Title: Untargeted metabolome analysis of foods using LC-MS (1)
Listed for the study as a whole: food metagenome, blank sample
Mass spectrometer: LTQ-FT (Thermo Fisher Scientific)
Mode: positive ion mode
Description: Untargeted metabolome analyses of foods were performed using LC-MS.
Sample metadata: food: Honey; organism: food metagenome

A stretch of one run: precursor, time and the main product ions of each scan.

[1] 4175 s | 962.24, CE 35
       M/Z  Intensity
  322.1405        310
  515.3919        338
  758.6194        193
  781.5427        117
  906.5660        275
  943.9844        222
  946.1589        999

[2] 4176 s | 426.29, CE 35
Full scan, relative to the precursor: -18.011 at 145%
       M/Z  Intensity
  141.1552         80
  262.1485         90
  332.3167        199
  336.0526        175
  363.2814         70
  380.6970        179
  390.8248        141
  391.4639        110
  408.1309        999
  409.1693         68

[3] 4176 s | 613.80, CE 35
       M/Z  Intensity
  254.0373        802
  313.2043        294
  344.0580        311
  433.0101        426
  524.2786        482
  541.5819        280
  553.6874        306
  566.1107        684
  596.6363        999

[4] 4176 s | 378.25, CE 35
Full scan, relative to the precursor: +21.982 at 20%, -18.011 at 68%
       M/Z  Intensity
  109.0014        432
  192.9411        191
  288.2005        438
  288.9748        151
  290.0052        187
  322.2884        187
  329.0312        356
  360.0867        999
  361.2798        548
  369.2617        197

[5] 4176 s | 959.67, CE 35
       M/Z  Intensity
  504.8755         81
  753.3608        101
  779.3105        135
  876.3805         49
  880.4352         73
  886.4693         56
  915.7393         85
  922.2884        999
  923.2192        294
  941.4141        472

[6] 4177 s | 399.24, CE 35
       M/Z  Intensity
  212.9342         87
  241.2384        111
  253.3032        107
  285.3284        131
  288.0917        115
  325.2993        103
  339.2263        129
  353.2781         97
  381.1419        999
  382.3334        179

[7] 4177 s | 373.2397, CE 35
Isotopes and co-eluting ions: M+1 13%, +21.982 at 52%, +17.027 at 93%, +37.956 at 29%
       M/Z  Intensity
  150.9202         71
  209.9072        165
  243.0519         72
  278.8867        403
  280.9642        149
  282.9783        150
  302.9578        104
  327.1131         76
  354.1402        101
  355.1314        999

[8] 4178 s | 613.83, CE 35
       M/Z  Intensity
  398.2144        260
  404.4650        340
  408.1860        276
  437.2552        154
  440.3635        221
  443.2505        625
  568.0781        603
  585.5998        334
  595.4222        999
  596.2859        712

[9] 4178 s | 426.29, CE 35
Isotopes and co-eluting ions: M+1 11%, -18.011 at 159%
       M/Z  Intensity
  211.0423        253
  268.0589         85
  304.2668        124
  311.3471         64
  387.8610         75
  390.6744         60
  398.1351        231
  408.3225        999
  416.9584        292
  417.6652        107

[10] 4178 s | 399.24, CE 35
       M/Z  Intensity
  253.2959         80
  283.2827        115
  285.1812        161
  297.2235        103
  309.0472         96
  311.2458        263
  338.6686         79
  353.3539        179
  363.3719        195
  381.2642        999

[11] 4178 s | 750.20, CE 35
       M/Z  Intensity
  351.2497        685
  377.3874        374
  484.5814        149
  607.3608        150
  629.1486        401
  675.8834        187
  697.0932        176
  713.4895        512
  731.5005        999
  732.7753        351

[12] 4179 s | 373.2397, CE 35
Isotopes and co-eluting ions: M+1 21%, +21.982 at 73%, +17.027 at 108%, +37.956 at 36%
       M/Z  Intensity
  135.0782        105
  199.9423        127
  209.1981        154
  273.1488        120
  279.1685        282
  329.0385        115
  337.1151        299
  346.2402        103
  355.1537        999
  364.2858        181

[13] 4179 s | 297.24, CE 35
       M/Z  Intensity
  121.0030         66
  169.0957         42
  197.1767        128
  225.0405         51
  238.9779         64
  243.0505         82
  251.0518         40
  261.1963         75
  279.1760        999
  279.9986         39

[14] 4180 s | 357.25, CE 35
       M/Z  Intensity
  145.0244         33
  224.9072         33
  255.3172         30
  258.3264         46
  265.1548         42
  269.1944         33
  308.2177         52
  312.3611         54
  321.3499         67
  339.2665        999

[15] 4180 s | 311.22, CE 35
       M/Z  Intensity
  125.0359         27
  185.0591         59
  225.0119         28
  237.0756         27
  253.2046         35
  265.1535         36
  266.8997         71
  270.2179         34
  275.1815         72
  293.2202        999

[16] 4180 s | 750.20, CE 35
       M/Z  Intensity
  519.2380        523
  557.5142        393
  569.0700        999
  591.2604         97
  660.9359        169
  661.9969        169
  687.8659        332
  705.4662        683
  716.3765        109
  732.3771        356

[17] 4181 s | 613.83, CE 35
       M/Z  Intensity
  313.1871        200
  327.1747        189
  443.3588        463
  478.2649        355
  522.3905        321
  555.1564        240
  569.0546        171
  595.2023        999
  596.4457        348
  604.3679        170

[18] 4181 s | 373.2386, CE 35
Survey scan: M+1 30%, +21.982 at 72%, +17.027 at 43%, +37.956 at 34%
       M/Z  Intensity
  184.8617         62
  211.1050         64
  281.2430        166
  283.0737        300
  311.1029        122
  327.2693         71
  331.9561         59
  337.3136         88
  341.4017         48
  355.2078        999

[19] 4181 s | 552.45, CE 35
       M/Z  Intensity
  183.0442        262
  354.2084        517
  368.2399        321
  372.9704        610
  413.3297        999
  462.2913        373
  506.2634        256
  508.3199        239
  517.3094        546
  534.2364        865

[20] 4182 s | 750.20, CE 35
       M/Z  Intensity
  416.4252        277
  443.3135        398
  465.1838        331
  467.9370        665
  579.5980        289
  588.3719        468
  715.1216        999
  731.1716        895
  732.1125        709

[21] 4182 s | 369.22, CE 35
       M/Z  Intensity
  239.1526        139
  269.2532        119
  281.2067        396
  285.2191        268
  299.0532        104
  313.2355        137
  314.6755        110
  323.1184        154
  333.2465        159
  351.2154        999

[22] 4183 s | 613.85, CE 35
       M/Z  Intensity
  228.0896        241
  249.7872        440
  321.2507        305
  376.8820        426
  397.4529        999
  486.9719        103
  569.3985        666
  585.3246        157

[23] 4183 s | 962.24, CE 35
       M/Z  Intensity
  584.1646        780
  619.5433        944
  623.5295        744
  731.8834        852
  799.5123        999

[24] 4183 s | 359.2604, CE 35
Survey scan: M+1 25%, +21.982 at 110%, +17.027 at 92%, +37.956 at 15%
       M/Z  Intensity
  149.9732         36
  187.0340         62
  247.2799         61
  251.2428        162
  267.2633         41
  319.0929         39
  323.0096         91
  334.7269         49
  341.2305        999
  342.2273        248

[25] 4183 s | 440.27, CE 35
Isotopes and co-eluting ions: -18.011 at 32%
       M/Z  Intensity
  185.2080        308
  223.0481        413
  313.2743        382
  350.4215        342
  369.3585        509
  386.8939        754
  398.7227        284
  422.4727        999
  423.5177        382
  430.9607        579

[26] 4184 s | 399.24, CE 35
       M/Z  Intensity
  138.9867        197
  181.0449        161
  205.0555        193
  269.1762        144
  297.0446        213
  324.9003        161
  338.8200        190
  355.2144        143
  380.8833        999
  390.7220        156

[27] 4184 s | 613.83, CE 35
       M/Z  Intensity
  343.3900        742
  398.3423        401
  411.2733        358
  442.5251        584
  452.2127        542
  520.6024        999
  553.3544        282
  554.0359        648
  577.5521        242
  596.5285        647

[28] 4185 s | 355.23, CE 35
       M/Z  Intensity
  163.8658         26
  201.1709         32
  225.2156         23
  265.2035         45
  309.1985         26
  311.3147         21
  313.8172        209
  319.2940         28
  337.3098        999
  338.4134         21

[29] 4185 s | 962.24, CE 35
       M/Z  Intensity
  404.2723        378
  583.8253        109
  642.4890        310
  653.5829        184
  747.6260        395
  814.5784        434
  824.8570        999
  841.3126        130
  908.8991        674
  916.3737        363

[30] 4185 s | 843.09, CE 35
       M/Z  Intensity
  413.2072        564
  417.3603        259
  422.8750        699
  425.0773        347
  483.2307        510
  555.5549        111
  806.4769        583
  825.2101        999

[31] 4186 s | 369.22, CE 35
       M/Z  Intensity
  225.0589        174
  271.2224        377
  280.9861        276
  298.9291        199
  305.7954        138
  313.1794        191
  323.1247        169
  333.1602        361
  351.2366        999
  351.9788        136

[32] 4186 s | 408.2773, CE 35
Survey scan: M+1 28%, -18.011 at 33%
       M/Z  Intensity
  242.0536        287
  305.9816        118
  341.3024        203
  344.3132        178
  362.4387        193
  372.8972        172
  377.3965        271
  380.2305        610
  390.3788        999
  391.2133        286

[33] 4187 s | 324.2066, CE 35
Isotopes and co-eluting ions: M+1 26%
       M/Z  Intensity
  268.1283        999

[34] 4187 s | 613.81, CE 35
       M/Z  Intensity
  266.0944        290
  337.3900        246
  423.2724        517
  429.7589        845
  433.1943        292
  466.3561        323
  502.4881        325
  567.2314        353
  570.8988        999
  596.3339        642

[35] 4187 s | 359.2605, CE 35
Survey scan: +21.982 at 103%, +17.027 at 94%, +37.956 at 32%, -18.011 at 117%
       M/Z  Intensity
  121.1491         32
  215.1547         24
  251.1861         87
  265.1776        142
  272.9302         36
  277.7924         50
  279.1007         45
  323.3526        159
  341.1914        999
  350.3502         35

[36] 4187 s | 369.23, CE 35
       M/Z  Intensity
  197.2177        134
  263.1548        134
  281.2734        422
  295.2240        198
  299.0240        211
  305.3069        191
  313.1632        301
  322.9620        131
  327.0830        146
  351.2232        999

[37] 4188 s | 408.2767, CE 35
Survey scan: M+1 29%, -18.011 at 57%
       M/Z  Intensity
  195.2228        948
  198.0114        346
  201.1399        130
  242.0026        999
  256.1787        349
  290.3254        660
  317.7662        807
  362.2198        331
  364.2503        281
  390.1716        579

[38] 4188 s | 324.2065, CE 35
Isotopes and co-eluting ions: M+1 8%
       M/Z  Intensity
  212.0434         33
  268.1339        999

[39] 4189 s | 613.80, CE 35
       M/Z  Intensity
  283.3099        612
  393.2733        801
  398.4314        265
  399.2631        446
  420.3934        481
  446.4143        295
  459.3877        999
  470.4481        383
  523.4058        910
  577.5469        765

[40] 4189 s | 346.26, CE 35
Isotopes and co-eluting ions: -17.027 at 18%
       M/Z  Intensity
  197.1020        126
  209.2578        133
  241.0573        161
  275.2202        425
  286.2672        273
  293.2704        327
  297.1795        193
  311.2325        200
  328.2658        999
  329.1808        500

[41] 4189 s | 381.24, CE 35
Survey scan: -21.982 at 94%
       M/Z  Intensity
  290.8659        320
  291.7809         62
  321.1546        135
  325.2069         71
  335.1562        183
  336.1397         71
  345.1685        105
  363.3884        999
  364.3231        130
  372.0641         79

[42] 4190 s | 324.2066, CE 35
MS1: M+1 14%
       M/Z  Intensity
  268.1693        999
  306.2673         20

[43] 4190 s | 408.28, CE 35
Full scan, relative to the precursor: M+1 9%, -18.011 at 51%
       M/Z  Intensity
  242.2195        186
  318.3960        171
  324.3235        116
  337.1600        183
  362.3877        115
  364.4448        116
  372.4315        204
  380.2441        325
  390.2666        999
  391.3100        120

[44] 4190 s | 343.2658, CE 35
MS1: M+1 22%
       M/Z  Intensity
  325.2499        999

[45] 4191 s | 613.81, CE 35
       M/Z  Intensity
  282.9632        302
  409.1345        263
  425.7950        550
  443.2057        221
  444.1502        285
  568.4401        307
  570.4482        684
  583.1553        293
  595.1852        999
  596.6487        243

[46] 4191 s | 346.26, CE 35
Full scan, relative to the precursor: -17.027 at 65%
       M/Z  Intensity
  157.0054        228
  235.1429        301
  253.3090        177
  286.3323        645
  293.3643        202
  297.2206        369
  310.1537        373
  324.9236        197
  328.2979        999
  329.2232        735

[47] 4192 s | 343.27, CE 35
       M/Z  Intensity
  175.1048         33
  253.3004         33
  283.1719         22
  293.9089         22
  325.3433        999

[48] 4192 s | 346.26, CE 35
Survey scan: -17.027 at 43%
       M/Z  Intensity
  183.2260        128
  235.2249        122
  241.0559        179
  275.2644        154
  276.2358        199
  286.2752        705
  310.3744        179
  316.3421        157
  328.2806        999
  329.1725        434

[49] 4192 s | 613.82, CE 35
       M/Z  Intensity
  315.3202        300
  325.0849        220
  367.2430        248
  433.1529        210
  450.9816        318
  515.4501        439
  523.2232        221
  577.3727        298
  578.3566        456
  595.3100        999

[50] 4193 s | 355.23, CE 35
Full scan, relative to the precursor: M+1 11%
       M/Z  Intensity
  213.0267         25
  239.1455         22
  267.2814         31
  279.2942         25
  281.0074         22
  295.1725         52
  313.9344        139
  314.9251         23
  337.1730        999

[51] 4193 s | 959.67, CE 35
       M/Z  Intensity
  344.6375        209
  779.3183        359
  898.1556        999

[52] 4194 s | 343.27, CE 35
       M/Z  Intensity
  307.2582         51
  325.2529        999

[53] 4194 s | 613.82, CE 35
       M/Z  Intensity
  357.2770         36
  412.2970        166
  416.0682        115
  522.4741         80
  596.1824        999
  597.4370         84

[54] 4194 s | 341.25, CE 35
       M/Z  Intensity
  135.0688         26
  187.0945         26
  247.2536         33
  294.9951         26
  305.2884         46
  323.2648        999

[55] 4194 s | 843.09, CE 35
       M/Z  Intensity
  423.1768        391
  681.1215        732
  715.2293        731
  825.1255        999

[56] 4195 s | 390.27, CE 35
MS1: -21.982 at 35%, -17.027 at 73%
       M/Z  Intensity
  199.1308         42
  241.1106         50
  316.1747         55
  341.2990        999
  344.2848         48
  349.2037         54
  354.9445        439
  359.0411        203
  372.2305        202
  372.9903        304

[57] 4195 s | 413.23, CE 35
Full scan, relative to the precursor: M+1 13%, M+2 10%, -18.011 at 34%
       M/Z  Intensity
  241.2494        184
  247.1177        145
  255.1651        130
  283.1609        196
  297.3282        163
  299.2008        117
  311.2711        222
  325.3237        328
  341.2421         99
  395.3227        999

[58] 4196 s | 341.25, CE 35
       M/Z  Intensity
  121.0124         24
  146.8684         22
  161.0640         26
  213.1795         27
  243.1346         20
  247.2451         57
  280.8775         24
  305.2953         39
  323.2820        999

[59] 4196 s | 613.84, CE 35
       M/Z  Intensity
  348.3071        620
  391.2367        722
  425.2864        390
  437.2922        923
  494.1261        999
  576.3998        347
  583.2299        751
  594.8683        443
  595.9268        664
  605.4931        669

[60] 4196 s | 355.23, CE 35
       M/Z  Intensity
  145.1022         30
  225.0232         27
  253.1377         29
  267.2133         21
  283.3452         20
  313.7056        134
  319.2590         35
  323.3493         41
  337.1639        999
  345.9262         32
